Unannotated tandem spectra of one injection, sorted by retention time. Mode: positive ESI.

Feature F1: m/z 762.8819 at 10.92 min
#MZ, RelativeIntensity %
117.092, 84
175.133, 63
389.253, 58
409.269, 70
438.291, 84
447.295, 79
467.311, 100
467.816, 56
496.333, 81
505.337, 65
525.355, 71
621.423, 65
679.464, 71
737.507, 81

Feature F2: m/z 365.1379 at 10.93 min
#MZ, RelativeIntensity %
243.096, 10
365.138, 100

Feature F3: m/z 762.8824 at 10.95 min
#MZ, RelativeIntensity %
117.091, 99
175.134, 86
409.269, 96
438.290, 97
447.293, 72
467.310, 100
496.335, 95
496.835, 65
525.354, 74
554.377, 69
563.381, 74
621.421, 66
679.462, 92
737.505, 90

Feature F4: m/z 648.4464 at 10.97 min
#MZ, RelativeIntensity %
117.092, 5
175.133, 5
231.940, 4
337.108, 8
380.248, 4
389.253, 8
409.267, 4
438.292, 6
447.296, 9
467.313, 6
505.337, 7
563.379, 6
621.418, 8
648.447, 100

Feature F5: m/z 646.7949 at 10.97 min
#MZ, RelativeIntensity %
117.091, 87
231.943, 67
313.200, 44
337.108, 49
389.252, 85
409.269, 73
438.293, 64
438.793, 52
447.297, 94
467.313, 72
496.334, 54
505.336, 100
563.379, 79
621.422, 96

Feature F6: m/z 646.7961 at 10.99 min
#MZ, RelativeIntensity %
117.091, 69
175.134, 45
186.126, 44
231.942, 38
380.251, 45
389.252, 100
409.270, 49
438.290, 76
447.294, 89
467.313, 50
496.333, 50
505.338, 84
563.380, 58
621.421, 75

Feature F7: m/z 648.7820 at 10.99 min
#MZ, RelativeIntensity %
117.092, 9
313.202, 6
337.106, 14
380.248, 7
389.254, 12
409.268, 10
438.292, 7
447.297, 16
467.312, 8
496.333, 8
505.338, 12
563.378, 11
621.422, 14
648.783, 100

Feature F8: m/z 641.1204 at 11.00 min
#MZ, RelativeIntensity %
117.091, 58
157.105, 34
175.135, 47
380.250, 43
389.252, 81
409.269, 42
409.772, 33
438.287, 67
447.294, 100
467.312, 48
496.334, 38
505.336, 72
563.379, 51
621.421, 47

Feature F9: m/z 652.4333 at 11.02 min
#MZ, RelativeIntensity %
174.073, 17
203.095, 15
232.115, 11
249.063, 11
307.105, 12
337.106, 33
365.150, 10
505.339, 10
563.383, 14
621.424, 19
648.447, 12
648.781, 88
649.116, 100
649.451, 52

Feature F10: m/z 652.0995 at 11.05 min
#MZ, RelativeIntensity %
174.073, 4
249.062, 4
307.103, 4
337.107, 19
338.110, 3
365.150, 4
505.338, 4
621.418, 5
648.114, 6
648.448, 72
648.781, 100
649.118, 58
649.453, 19
649.786, 7

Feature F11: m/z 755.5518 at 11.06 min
#MZ, RelativeIntensity %
117.092, 100
175.135, 83
186.124, 46
233.175, 53
380.249, 48
389.255, 45
409.270, 64
438.292, 82
447.295, 63
467.311, 54
496.334, 62
505.340, 48
525.354, 51
563.378, 49

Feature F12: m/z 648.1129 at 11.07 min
#MZ, RelativeIntensity %
117.091, 4
175.134, 3
337.106, 5
380.246, 5
389.252, 8
409.268, 6
438.294, 5
447.297, 9
467.311, 6
496.332, 4
505.336, 7
563.379, 7
621.423, 8
648.113, 100

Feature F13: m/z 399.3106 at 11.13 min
#MZ, RelativeIntensity %
115.964, 24
116.974, 10
117.961, 11
133.974, 21
247.938, 7
393.988, 5
399.311, 100

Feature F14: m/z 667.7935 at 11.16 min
#MZ, RelativeIntensity %
115.076, 5
117.092, 8
157.105, 6
351.228, 4
389.254, 8
409.272, 6
438.286, 6
447.293, 8
467.311, 7
496.332, 12
505.340, 9
563.378, 8
621.420, 7
667.794, 100

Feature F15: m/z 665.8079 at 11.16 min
#MZ, RelativeIntensity %
117.091, 100
175.133, 55
186.125, 42
389.253, 59
409.270, 55
438.288, 73
447.296, 71
467.312, 50
496.334, 53
496.841, 42
505.339, 67
563.375, 49
621.424, 71
663.468, 89

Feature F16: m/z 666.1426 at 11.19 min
#MZ, RelativeIntensity %
115.074, 37
117.092, 41
175.135, 50
313.202, 39
380.246, 59
389.252, 69
409.268, 76
438.292, 78
447.292, 79
467.314, 87
496.335, 37
505.339, 100
563.381, 62
621.424, 57

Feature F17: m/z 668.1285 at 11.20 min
#MZ, RelativeIntensity %
117.091, 8
175.133, 6
380.248, 8
389.252, 12
409.270, 9
438.292, 9
438.792, 7
447.297, 12
467.314, 9
496.333, 8
505.338, 8
563.383, 7
621.421, 9
668.127, 100

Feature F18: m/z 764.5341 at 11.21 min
#MZ, RelativeIntensity %
117.093, 8
380.249, 7
389.252, 8
409.270, 9
438.291, 11
447.295, 10
467.310, 12
496.333, 12
505.336, 7
525.355, 7
621.422, 7
679.466, 8
737.502, 8
764.533, 100

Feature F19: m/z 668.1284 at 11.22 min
#MZ, RelativeIntensity %
117.092, 7
186.124, 6
380.248, 7
389.252, 9
409.269, 10
438.293, 9
447.295, 10
467.311, 9
496.332, 6
505.336, 10
525.353, 5
563.380, 7
621.421, 9
668.130, 100

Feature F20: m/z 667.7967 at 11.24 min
#MZ, RelativeIntensity %
117.091, 5
175.134, 3
380.249, 5
389.252, 7
409.270, 5
438.290, 6
447.297, 8
467.310, 5
496.333, 4
505.338, 6
525.354, 3
563.380, 5
621.422, 5
667.795, 100

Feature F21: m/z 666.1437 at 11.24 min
#MZ, RelativeIntensity %
117.092, 56
175.134, 53
351.228, 38
380.248, 42
389.253, 70
409.271, 78
438.290, 51
447.297, 100
467.312, 64
496.332, 50
505.338, 78
525.353, 39
563.382, 77
621.420, 78

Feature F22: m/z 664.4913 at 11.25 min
#MZ, RelativeIntensity %
117.092, 63
175.134, 55
351.229, 37
380.249, 59
389.250, 58
409.271, 54
438.290, 76
438.794, 39
447.294, 100
467.312, 54
496.332, 62
505.339, 84
563.380, 69
621.424, 66

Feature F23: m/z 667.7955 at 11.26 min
#MZ, RelativeIntensity %
117.092, 5
380.248, 4
389.252, 8
409.269, 5
438.291, 6
438.794, 3
447.294, 9
467.312, 5
467.814, 3
496.332, 4
505.337, 6
563.378, 5
621.421, 6
667.795, 100

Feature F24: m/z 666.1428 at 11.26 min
#MZ, RelativeIntensity %
117.092, 40
157.105, 37
175.134, 56
380.250, 66
389.253, 73
409.269, 70
438.292, 69
438.793, 37
447.295, 100
467.313, 57
496.332, 52
505.336, 78
563.379, 65
621.423, 74

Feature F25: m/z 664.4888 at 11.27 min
#MZ, RelativeIntensity %
117.092, 45
175.133, 41
186.125, 32
380.248, 51
389.252, 66
409.270, 56
438.292, 59
438.790, 34
447.296, 100
467.311, 56
496.332, 43
505.335, 71
563.379, 58
621.423, 59

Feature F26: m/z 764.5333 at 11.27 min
#MZ, RelativeIntensity %
117.092, 7
175.134, 7
186.125, 6
380.246, 7
409.270, 9
438.289, 12
447.295, 9
467.311, 9
467.814, 7
496.334, 10
496.833, 7
583.402, 6
737.503, 7
764.533, 100

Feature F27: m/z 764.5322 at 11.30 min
#MZ, RelativeIntensity %
117.092, 9
175.133, 8
380.246, 8
389.252, 8
409.269, 10
438.293, 15
447.294, 10
467.316, 10
496.332, 9
505.339, 8
525.355, 7
621.424, 6
679.465, 8
764.533, 100

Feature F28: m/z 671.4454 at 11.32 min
#MZ, RelativeIntensity %
174.072, 3
203.093, 2
247.047, 2
447.295, 2
563.376, 2
621.420, 2
667.459, 7
667.793, 78
668.128, 100
668.461, 63
668.795, 22
669.128, 7
669.466, 2

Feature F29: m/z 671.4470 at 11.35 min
#MZ, RelativeIntensity %
209.034, 2
667.456, 6
667.795, 78
668.130, 100
668.463, 71
668.797, 23
669.131, 8

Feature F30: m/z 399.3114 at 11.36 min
#MZ, RelativeIntensity %
115.965, 23
116.972, 8
147.117, 11
188.967, 6
208.037, 7
264.103, 14
271.109, 14
325.150, 7
344.669, 8
352.682, 42
353.186, 14
353.676, 10
397.335, 7
399.309, 100

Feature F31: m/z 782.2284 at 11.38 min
#MZ, RelativeIntensity %
117.093, 73
175.134, 80
186.125, 100
409.266, 66
438.294, 73
447.293, 69
467.309, 72
496.333, 68
505.335, 51
525.355, 60
554.378, 64
583.400, 56
679.462, 74
737.507, 69

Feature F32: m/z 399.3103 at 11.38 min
#MZ, RelativeIntensity %
115.963, 27
116.973, 5
117.960, 7
133.977, 18
147.119, 9
149.986, 8
189.005, 5
344.664, 8
352.685, 9
379.315, 5
399.309, 100

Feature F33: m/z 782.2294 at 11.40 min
#MZ, RelativeIntensity %
117.091, 72
175.132, 54
380.250, 63
409.271, 97
438.292, 89
467.310, 62
467.811, 61
496.329, 100
505.338, 55
525.353, 68
525.855, 56
621.424, 50
679.463, 76
737.506, 64

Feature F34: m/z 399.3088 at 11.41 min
#MZ, RelativeIntensity %
115.964, 15
116.974, 9
131.976, 5
133.976, 15
147.118, 4
149.986, 4
199.006, 4
397.290, 7
399.310, 100

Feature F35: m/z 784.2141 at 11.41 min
#MZ, RelativeIntensity %
380.248, 11
389.254, 8
409.269, 16
438.289, 14
447.297, 10
467.313, 16
467.812, 8
496.333, 12
496.836, 9
525.354, 11
525.855, 11
554.376, 13
737.510, 10
784.215, 100

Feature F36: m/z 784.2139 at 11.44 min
#MZ, RelativeIntensity %
389.255, 9
409.269, 16
438.290, 17
438.789, 9
447.294, 9
467.310, 15
467.815, 10
496.333, 14
505.335, 9
525.355, 11
583.400, 9
679.462, 9
737.505, 9
784.214, 100

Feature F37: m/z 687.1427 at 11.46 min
#MZ, RelativeIntensity %
380.246, 5
389.254, 5
409.268, 5
438.290, 5
447.295, 8
467.311, 6
496.332, 6
505.336, 5
525.353, 5
563.379, 5
621.422, 7
679.466, 5
685.438, 8
687.141, 100

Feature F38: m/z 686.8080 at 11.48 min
#MZ, RelativeIntensity %
117.093, 5
380.249, 5
389.248, 5
409.270, 6
438.291, 6
447.295, 8
467.310, 5
496.332, 5
505.337, 7
525.353, 4
563.380, 6
621.418, 5
679.465, 6
686.807, 100

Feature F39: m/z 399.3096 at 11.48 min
#MZ, RelativeIntensity %
95.088, 6
115.964, 20
116.973, 5
117.963, 5
133.975, 9
379.316, 5
399.310, 100

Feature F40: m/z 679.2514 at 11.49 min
#MZ, RelativeIntensity %
117.091, 14
337.107, 57
338.108, 10
365.138, 100
366.140, 25
380.246, 9
389.254, 11
409.267, 10
447.292, 14
505.335, 12
563.379, 11
676.796, 11
677.125, 15
677.462, 10

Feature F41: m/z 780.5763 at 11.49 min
#MZ, RelativeIntensity %
117.090, 58
186.126, 58
389.251, 51
409.268, 79
438.290, 100
438.793, 54
447.294, 62
467.312, 100
496.336, 89
505.334, 62
525.355, 90
554.376, 67
679.467, 52
737.503, 64

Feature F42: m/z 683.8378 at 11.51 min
#MZ, RelativeIntensity %
117.092, 52
175.134, 58
380.249, 56
389.251, 73
409.269, 73
438.291, 74
447.295, 100
467.311, 79
496.332, 68
505.336, 73
563.380, 69
621.423, 71
679.462, 80
680.470, 45

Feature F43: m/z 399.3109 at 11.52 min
#MZ, RelativeIntensity %
115.964, 13
116.971, 7
133.974, 7
247.936, 5
379.319, 5
393.970, 5
397.333, 5
399.309, 100

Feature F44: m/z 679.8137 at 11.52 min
#MZ, RelativeIntensity %
117.091, 20
337.105, 40
338.111, 11
365.137, 100
366.142, 21
389.253, 19
409.268, 14
438.292, 13
438.793, 11
447.297, 21
467.312, 18
505.337, 18
563.384, 11
621.424, 15

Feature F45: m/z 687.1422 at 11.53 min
#MZ, RelativeIntensity %
117.092, 3
380.248, 4
389.253, 5
409.271, 6
438.289, 6
438.790, 3
447.295, 5
467.312, 6
496.331, 4
505.336, 5
563.378, 4
621.421, 5
679.466, 6
687.141, 100

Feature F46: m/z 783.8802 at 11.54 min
#MZ, RelativeIntensity %
380.248, 6
389.252, 5
409.268, 8
438.290, 10
447.293, 6
467.312, 10
496.333, 9
505.337, 6
525.352, 8
525.853, 5
554.374, 6
679.463, 5
737.509, 7
783.880, 100

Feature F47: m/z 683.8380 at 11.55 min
#MZ, RelativeIntensity %
117.092, 50
175.134, 50
186.124, 45
380.248, 52
389.252, 70
409.267, 68
438.289, 92
447.296, 100
467.310, 82
496.333, 64
505.337, 61
563.382, 59
621.421, 75
679.463, 87

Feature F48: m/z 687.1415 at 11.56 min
#MZ, RelativeIntensity %
117.092, 4
175.133, 4
380.249, 4
389.251, 6
409.269, 5
438.288, 5
447.295, 6
467.311, 6
496.330, 5
505.336, 5
563.378, 5
621.422, 5
679.463, 6
687.142, 100

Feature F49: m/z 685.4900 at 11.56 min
#MZ, RelativeIntensity %
117.092, 65
175.133, 47
186.126, 47
380.248, 57
389.251, 70
409.270, 77
438.290, 72
447.295, 100
467.311, 70
496.333, 62
505.337, 81
563.379, 74
621.423, 81
679.468, 90

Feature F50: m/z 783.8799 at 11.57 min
#MZ, RelativeIntensity %
117.092, 6
380.249, 6
389.253, 6
409.269, 8
438.291, 11
447.296, 7
467.313, 10
496.332, 8
525.354, 11
525.857, 6
554.376, 7
583.396, 5
621.424, 5
783.880, 100

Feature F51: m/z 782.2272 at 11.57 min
#MZ, RelativeIntensity %
117.092, 63
380.249, 59
409.269, 78
438.291, 100
438.792, 51
447.292, 74
467.311, 88
496.332, 64
505.337, 54
525.352, 77
554.376, 61
563.378, 54
679.464, 58
737.505, 65

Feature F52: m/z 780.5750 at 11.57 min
#MZ, RelativeIntensity %
117.092, 58
380.247, 54
389.250, 46
409.268, 73
438.291, 100
438.792, 46
447.293, 54
467.311, 77
496.334, 95
505.336, 49
525.356, 66
554.380, 63
583.398, 43
737.505, 55

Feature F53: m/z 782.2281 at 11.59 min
#MZ, RelativeIntensity %
117.092, 71
175.134, 47
380.250, 48
409.270, 67
438.292, 90
447.295, 57
467.312, 100
496.335, 74
505.337, 50
525.356, 79
554.376, 50
621.420, 52
679.463, 57
737.506, 56

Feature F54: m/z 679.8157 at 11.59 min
#MZ, RelativeIntensity %
117.091, 25
175.135, 28
337.106, 47
365.137, 100
366.143, 32
409.270, 27
438.290, 33
447.294, 40
467.315, 40
496.333, 27
505.337, 33
525.355, 21
563.381, 27
621.420, 23

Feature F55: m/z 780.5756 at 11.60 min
#MZ, RelativeIntensity %
117.092, 61
380.247, 56
389.254, 51
409.270, 76
438.291, 92
438.792, 54
467.312, 100
467.812, 61
496.333, 94
525.352, 84
554.374, 80
583.401, 61
679.465, 59
737.505, 58

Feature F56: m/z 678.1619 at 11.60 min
#MZ, RelativeIntensity %
117.092, 21
337.106, 45
365.138, 100
366.140, 19
380.249, 27
389.253, 24
409.267, 27
438.288, 36
447.293, 31
467.312, 26
467.814, 19
496.332, 18
505.340, 22
563.379, 16

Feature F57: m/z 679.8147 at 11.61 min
#MZ, RelativeIntensity %
117.091, 37
337.105, 49
365.137, 100
366.140, 29
380.249, 26
389.252, 41
409.270, 35
438.291, 37
447.294, 46
467.313, 41
496.335, 30
505.336, 27
563.376, 25
621.420, 29

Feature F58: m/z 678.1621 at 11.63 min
#MZ, RelativeIntensity %
117.092, 23
175.134, 18
337.106, 57
365.138, 100
366.139, 25
380.246, 16
389.249, 18
409.268, 21
438.287, 26
438.793, 18
447.294, 23
467.311, 26
496.330, 20
505.334, 16

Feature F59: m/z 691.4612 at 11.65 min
#MZ, RelativeIntensity %
99.082, 3
175.070, 3
447.294, 3
563.377, 3
621.423, 6
679.462, 4
687.143, 4
687.476, 18
687.715, 3
687.811, 100
688.146, 69
688.418, 3
688.479, 37
688.818, 12

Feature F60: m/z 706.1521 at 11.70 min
#MZ, RelativeIntensity %
117.092, 6
365.138, 100
366.140, 24
438.286, 6
445.278, 4
447.296, 5
467.306, 6
563.382, 4
621.415, 4
679.466, 7
686.799, 15
687.149, 12
687.477, 11
706.152, 79

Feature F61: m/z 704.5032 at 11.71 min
#MZ, RelativeIntensity %
115.075, 7
117.090, 6
186.126, 7
365.139, 100
366.141, 14
409.273, 6
438.289, 6
496.331, 7
505.336, 9
525.353, 6
621.420, 6
679.462, 8
686.805, 7
687.138, 9

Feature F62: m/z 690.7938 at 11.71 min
#MZ, RelativeIntensity %
686.805, 6
687.142, 84
687.476, 100
687.809, 73
688.146, 23
688.483, 7
688.811, 2

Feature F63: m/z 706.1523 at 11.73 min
#MZ, RelativeIntensity %
365.137, 80
366.141, 17
380.247, 4
409.269, 6
438.292, 7
447.289, 6
467.310, 6
467.812, 4
525.357, 4
679.470, 7
686.808, 6
687.144, 7
687.482, 4
706.154, 100

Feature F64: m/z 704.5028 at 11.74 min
#MZ, RelativeIntensity %
115.077, 7
175.134, 8
186.124, 7
365.137, 100
366.138, 14
380.245, 11
389.252, 9
438.289, 8
467.310, 9
496.335, 8
505.337, 9
525.365, 8
621.417, 7
679.467, 8

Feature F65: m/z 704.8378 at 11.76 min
#MZ, RelativeIntensity %
313.198, 7
365.137, 100
366.142, 12
371.240, 9
409.269, 15
438.292, 12
447.295, 14
467.314, 11
467.809, 9
496.335, 9
505.335, 8
525.359, 10
563.381, 8
679.468, 10

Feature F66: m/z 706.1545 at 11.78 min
#MZ, RelativeIntensity %
117.092, 4
365.137, 37
366.139, 8
380.247, 5
409.269, 4
438.288, 5
447.295, 7
467.307, 6
496.332, 4
505.336, 4
525.351, 4
621.416, 4
679.458, 5
706.155, 100

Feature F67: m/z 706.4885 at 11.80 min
#MZ, RelativeIntensity %
117.091, 3
365.136, 24
366.141, 5
409.267, 6
438.288, 5
438.792, 3
447.295, 5
467.310, 4
496.334, 4
505.338, 4
554.373, 3
563.378, 4
679.462, 4
706.488, 100

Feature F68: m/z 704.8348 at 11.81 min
#MZ, RelativeIntensity %
117.091, 17
365.136, 100
380.247, 21
389.252, 19
409.265, 17
438.290, 30
447.295, 29
467.310, 24
496.335, 22
505.332, 18
525.357, 19
563.378, 23
621.418, 25
679.463, 19

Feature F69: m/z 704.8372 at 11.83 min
#MZ, RelativeIntensity %
117.092, 21
365.138, 100
380.245, 26
409.267, 28
438.289, 33
447.292, 32
467.312, 26
467.812, 21
496.332, 35
505.335, 33
525.354, 21
563.377, 20
621.421, 22
679.463, 27

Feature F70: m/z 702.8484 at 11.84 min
#MZ, RelativeIntensity %
117.091, 53
365.136, 100
380.248, 55
389.253, 63
409.269, 60
438.289, 72
447.295, 92
467.314, 50
467.808, 47
496.330, 54
505.338, 70
563.378, 55
621.422, 52
679.463, 79

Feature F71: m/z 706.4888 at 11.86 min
#MZ, RelativeIntensity %
313.200, 3
365.138, 12
380.245, 3
389.251, 3
409.269, 4
438.289, 5
447.294, 5
467.312, 5
496.332, 4
505.338, 3
563.378, 4
621.423, 4
679.464, 4
706.489, 100

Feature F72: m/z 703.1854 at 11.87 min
#MZ, RelativeIntensity %
117.092, 50
365.137, 85
380.248, 60
389.251, 68
409.270, 87
438.290, 100
447.296, 68
467.313, 62
496.331, 58
505.335, 57
525.352, 58
563.378, 64
621.424, 54
679.461, 53

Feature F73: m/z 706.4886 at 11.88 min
#MZ, RelativeIntensity %
365.137, 9
380.247, 3
389.251, 3
409.268, 5
438.290, 5
447.294, 5
467.311, 4
496.332, 4
505.335, 4
525.354, 3
563.378, 3
621.418, 4
679.465, 4
706.488, 100

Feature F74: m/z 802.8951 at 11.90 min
#MZ, RelativeIntensity %
408.259, 9
409.271, 13
438.292, 20
438.785, 7
467.304, 13
496.339, 9
505.332, 7
563.372, 8
612.420, 7
706.490, 10
783.539, 20
783.876, 24
784.222, 12
802.890, 100

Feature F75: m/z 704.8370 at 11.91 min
#MZ, RelativeIntensity %
175.133, 43
365.138, 100
380.246, 48
389.254, 54
409.269, 61
438.289, 79
447.294, 59
467.311, 69
496.332, 46
505.335, 48
525.353, 41
563.379, 46
621.420, 39
679.463, 60

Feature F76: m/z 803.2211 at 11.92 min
#MZ, RelativeIntensity %
175.132, 5
371.238, 5
438.290, 12
447.291, 5
467.310, 6
496.331, 9
525.852, 9
554.378, 5
783.547, 15
783.877, 15
784.216, 10
784.549, 9
795.549, 7
803.225, 100

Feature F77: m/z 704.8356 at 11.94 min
#MZ, RelativeIntensity %
117.091, 55
365.136, 93
380.247, 60
389.252, 67
409.268, 81
438.289, 100
447.295, 72
467.311, 86
496.334, 65
505.336, 70
525.351, 45
563.378, 59
621.418, 61
679.461, 89

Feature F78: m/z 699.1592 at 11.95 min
#MZ, RelativeIntensity %
117.092, 60
175.133, 57
380.248, 53
389.252, 64
409.269, 79
438.288, 88
447.294, 100
467.311, 90
467.812, 46
496.330, 95
505.337, 62
563.376, 67
621.423, 47
679.458, 53

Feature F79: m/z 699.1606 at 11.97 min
#MZ, RelativeIntensity %
117.092, 56
175.134, 65
380.248, 83
389.251, 81
409.268, 94
438.288, 100
447.295, 93
467.310, 88
496.333, 58
505.335, 62
525.353, 63
563.379, 51
621.415, 62
679.461, 63

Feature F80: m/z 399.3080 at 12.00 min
#MZ, RelativeIntensity %
115.966, 11
117.961, 5
118.968, 5
397.332, 5
399.308, 100

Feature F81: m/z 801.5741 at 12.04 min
#MZ, RelativeIntensity %
186.123, 52
380.246, 67
389.248, 46
409.265, 64
409.770, 46
438.289, 100
438.789, 52
447.297, 60
467.312, 97
467.808, 62
496.333, 95
505.336, 55
525.356, 63
554.375, 70

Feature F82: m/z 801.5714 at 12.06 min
#MZ, RelativeIntensity %
117.092, 77
175.133, 41
409.267, 71
438.290, 95
438.796, 49
447.291, 61
467.310, 74
496.332, 100
505.333, 52
525.356, 52
525.870, 41
554.371, 41
641.440, 41
795.540, 59

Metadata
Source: Homo sapiens
Acquired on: maXis
Preparation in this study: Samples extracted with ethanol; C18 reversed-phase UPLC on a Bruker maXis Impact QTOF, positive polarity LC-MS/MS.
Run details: clinical group: healthy late preterm infant; method: C18 RP-UPLC maXis Impact positive mode; material: oral cavity swab
Tags: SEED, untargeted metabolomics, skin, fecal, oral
